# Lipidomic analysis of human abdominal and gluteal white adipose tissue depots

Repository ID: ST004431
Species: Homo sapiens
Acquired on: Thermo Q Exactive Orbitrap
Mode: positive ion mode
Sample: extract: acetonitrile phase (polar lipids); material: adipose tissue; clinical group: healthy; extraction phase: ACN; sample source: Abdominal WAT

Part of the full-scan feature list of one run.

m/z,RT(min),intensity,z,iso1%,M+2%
486.3437,2.77,5.2e4,-,-,-
299.2222,2.77,5.0e4,-,-,-
369.8882,2.77,3.6e4,-,-,-
443.4217,2.81,2.5e5,1,27,-
448.3388,2.81,2.3e5,2,46,-
450.3220,2.81,1.1e5,-,-,-
342.3737,2.81,9.5e4,-,-,-
878.6424,2.81,8.9e4,1,57,-
430.8544,2.81,7.9e4,-,-,-
560.8729,2.81,5.7e4,-,-,-
515.3836,2.81,5.4e4,-,-,-
418.4052,2.86,3.0e5,-,-,-
426.3248,2.86,2.3e5,2,46,-
760.4750,2.86,2.2e5,-,-,-
834.6161,2.86,1.9e5,1,51,-
546.3568,2.86,1.6e5,1,35,-
737.3991,2.86,1.4e5,-,-,-
350.3061,2.86,1.1e5,-,-,-
472.3643,2.86,7.4e4,-,-,-
498.9020,2.86,6.7e4,-,-,-
383.1794,2.86,3.7e4,-,-,-
790.5896,2.90,4.4e5,1,43,-
576.3786,2.90,1.7e5,-,-,-
488.3261,2.90,1.5e5,-,-,-
270.2795,2.90,9.5e4,-,-,-
640.3939,2.90,7.4e4,-,-,-
483.8434,2.90,6.0e4,-,-,-
541.4514,2.90,5.9e4,-,-,-
488.8738,2.90,4.3e4,-,-,-
372.1667,2.90,3.9e4,-,-,-
408.2305,2.94,3.9e5,1,22,-
804.5019,2.94,3.1e5,-,-,-
728.4501,2.94,2.5e5,-,-,-
407.3373,2.94,1.8e5,-,-,-
429.3195,2.94,1.3e5,-,-,-
384.3477,2.94,7.9e4,-,-,-
509.8760,2.94,5.5e4,-,-,-
257.1849,2.94,4.4e4,-,-,-
564.3598,2.94,4.2e4,-,-,-
259.1695,2.99,5.8e5,-,-,-
464.4107,2.99,4.7e5,-,-,-
256.2639,2.99,9.2e4,-,-,-
356.3892,2.99,8.8e4,-,-,-
384.2749,2.99,7.7e4,-,-,-
420.2964,2.99,4.7e4,-,-,-
790.4870,2.99,4.6e4,-,-,-
453.8617,2.99,4.0e4,-,-,-
409.3726,3.03,4.5e4,-,-,-
399.3585,3.08,2.0e5,-,-,-
298.2746,3.08,1.2e5,-,-,-
351.3305,3.08,1.1e5,-,-,-
373.2957,3.08,4.7e4,-,-,-
333.3002,3.12,3.6e5,1,22,-
471.3449,3.12,1.7e5,-,-,-
290.8670,3.12,7.7e4,-,-,-
329.3612,3.12,6.8e4,-,-,-
499.0797,3.12,5.7e4,-,-,-
507.1388,3.12,4.8e4,-,-,-
395.4001,3.17,4.4e5,-,-,-
311.2561,3.17,2.8e5,-,-,-
581.4000,3.17,2.2e5,1,41,-
360.3630,3.17,1.1e5,-,-,-
504.8590,3.17,4.8e4,-,-,-
272.9450,3.17,4.6e4,-,-,-
744.4446,3.21,3.1e5,1,47,-
411.1726,3.21,1.3e5,-,-,-
297.2792,3.21,7.6e4,-,-,-
420.8858,3.21,7.6e4,-,-,-
565.4048,3.21,7.2e4,-,-,-
667.4799,3.21,6.6e4,-,-,-
331.0026,3.21,5.4e4,-,-,-
307.8574,3.21,5.2e4,-,-,-
566.8898,3.21,4.3e4,-,-,-
695.4276,3.26,6.0e5,-,-,-
289.2740,3.26,5.2e5,1,20,-
363.3109,3.26,4.9e5,1,21,-
639.3652,3.26,4.8e5,-,-,-
463.1315,3.26,4.0e5,-,-,-
749.3996,3.26,3.5e5,-,-,-
375.3224,3.26,2.6e5,-,-,-
306.3004,3.26,2.1e5,-,-,-
371.1017,3.26,1.3e5,-,-,-
384.3111,3.26,1.2e5,-,-,-
456.2307,3.26,1.0e5,-,-,-
646.3813,3.26,7.2e4,-,-,-
477.3587,3.26,6.0e4,-,-,-
263.2374,3.26,5.4e4,-,-,-
261.1119,3.26,4.8e4,-,-,-
412.3061,3.30,3.0e5,-,-,-
414.3583,3.30,1.7e5,-,-,-
334.3317,3.30,1.6e5,-,-,-
352.2465,3.30,1.3e5,-,-,-
557.4142,3.30,1.3e5,-,-,-
594.3775,3.30,1.2e5,-,-,-
429.2620,3.30,1.0e5,-,-,-
413.2671,3.30,9.2e4,-,-,-
368.2201,3.30,8.4e4,-,-,-
689.4937,3.30,7.2e4,-,-,-
391.8299,3.30,5.9e4,-,-,-
427.2461,3.35,7.2e4,-,-,-
513.8893,3.35,5.9e4,-,-,-
454.2928,3.39,5.4e5,-,-,-
335.2942,3.39,3.6e5,-,-,-
516.3911,3.39,1.8e5,-,-,-
804.6045,3.39,1.5e5,-,-,-
302.2330,3.39,6.1e4,-,-,-
372.3474,3.44,4.6e5,-,-,-
817.5692,3.44,2.1e5,-,-,-
279.1806,3.44,1.5e5,-,-,-
356.3530,3.44,1.3e5,-,-,-
786.5271,3.48,4.7e5,-,-,-
298.2452,3.48,1.1e5,-,-,-
480.3088,3.53,5.9e5,1,33,-
756.4843,3.53,3.2e5,-,-,-
421.3529,3.53,2.8e5,-,-,-
760.5793,3.53,2.7e5,-,-,-
466.4113,3.53,2.6e5,-,-,-
422.3850,3.53,2.3e5,-,-,-
313.3663,3.53,1.6e5,-,-,-
378.3582,3.53,1.5e5,-,-,-
363.2286,3.53,1.5e5,-,-,-
346.8807,3.53,1.2e5,-,-,-
320.3162,3.53,9.5e4,-,-,-
280.2639,3.57,7.8e4,-,-,-
377.3268,3.62,5.7e5,-,-,-
682.3643,3.62,3.9e5,1,45,-
637.3062,3.62,2.5e5,1,43,-
429.2618,3.62,1.1e5,-,-,-
477.0975,3.62,6.4e4,-,-,-
644.4958,3.62,6.1e4,-,-,-
540.3526,3.62,5.7e4,-,-,-
557.4456,3.62,4.7e4,-,-,-
337.2354,3.66,3.6e5,-,-,-
360.3114,3.66,3.1e5,-,-,-
332.2799,3.66,1.3e5,-,-,-
659.2889,3.66,8.6e4,-,-,-
379.8567,3.66,5.3e4,-,-,-
526.3155,3.71,2.7e5,-,-,-
358.3323,3.71,5.9e4,-,-,-
334.3036,3.71,5.8e4,-,-,-
491.1128,3.71,5.0e4,-,-,-
418.8810,3.71,4.7e4,-,-,-
464.3856,3.75,5.6e5,-,-,-
350.3271,3.75,5.2e5,1,20,-
666.4355,3.75,2.0e5,-,-,-
356.3893,3.75,7.0e4,-,-,-
434.7813,3.75,6.9e4,-,-,-
520.3336,3.75,5.6e4,-,-,-
375.8449,3.75,5.2e4,-,-,-
376.2703,3.75,5.0e4,-,-,-
554.4193,3.75,4.9e4,-,-,-
425.3670,3.75,4.8e4,-,-,-
759.4553,3.80,4.7e5,-,-,-
764.4108,3.80,3.0e5,-,-,-
760.4750,3.80,2.4e5,-,-,-
471.4531,3.80,2.3e5,-,-,-
582.4037,3.80,6.1e4,-,-,-
427.2466,3.80,5.1e4,-,-,-
374.8398,3.80,4.8e4,-,-,-
506.3617,3.84,3.3e5,1,29,-
284.8704,3.84,1.6e5,-,-,-
342.3737,3.84,5.5e4,-,-,-
390.3133,3.89,2.8e5,-,-,-
412.2960,3.89,1.6e5,-,-,-
435.3704,3.89,1.1e5,-,-,-
419.7757,3.89,1.0e5,-,-,-
613.4267,3.89,9.8e4,-,-,-
417.8035,3.89,6.0e4,-,-,-
598.4454,3.89,5.7e4,-,-,-
257.1369,3.89,5.6e4,-,-,-
498.8430,3.89,5.0e4,-,-,-
805.5059,3.89,5.0e4,-,-,-
494.8304,3.89,4.2e4,-,-,-
510.3568,3.93,3.4e5,1,23,-
409.2342,3.93,6.9e4,-,-,-
328.3580,3.98,3.3e5,-,-,-
484.4371,3.98,2.1e5,-,-,-
446.3491,3.98,1.3e5,-,-,-
353.3424,3.98,1.1e5,-,-,-
262.8884,3.98,1.0e5,-,-,-
338.3424,3.98,9.0e4,-,-,-
686.4973,3.98,4.9e4,-,-,-
464.3152,4.02,3.4e5,-,-,-
483.3439,4.02,2.0e5,-,-,-
443.3530,4.02,1.5e5,-,-,-
642.4719,4.02,4.8e4,-,-,-
788.5076,4.07,4.3e5,-,-,-
369.3847,4.07,2.3e5,-,-,-
457.3511,4.07,1.4e5,1,33,-
496.4044,4.07,8.6e4,-,-,-
755.5329,4.07,7.9e4,-,-,-
450.3220,4.07,5.2e4,-,-,-
532.3178,4.11,4.7e5,-,-,-
341.3532,4.11,2.6e5,-,-,-
650.4408,4.11,2.5e5,-,-,-
269.2269,4.11,2.1e5,-,-,-
385.2106,4.11,1.6e5,-,-,-
400.1823,4.11,1.5e5,-,-,-
733.5194,4.11,1.1e5,2,64,-
259.1697,4.15,5.6e5,-,-,-
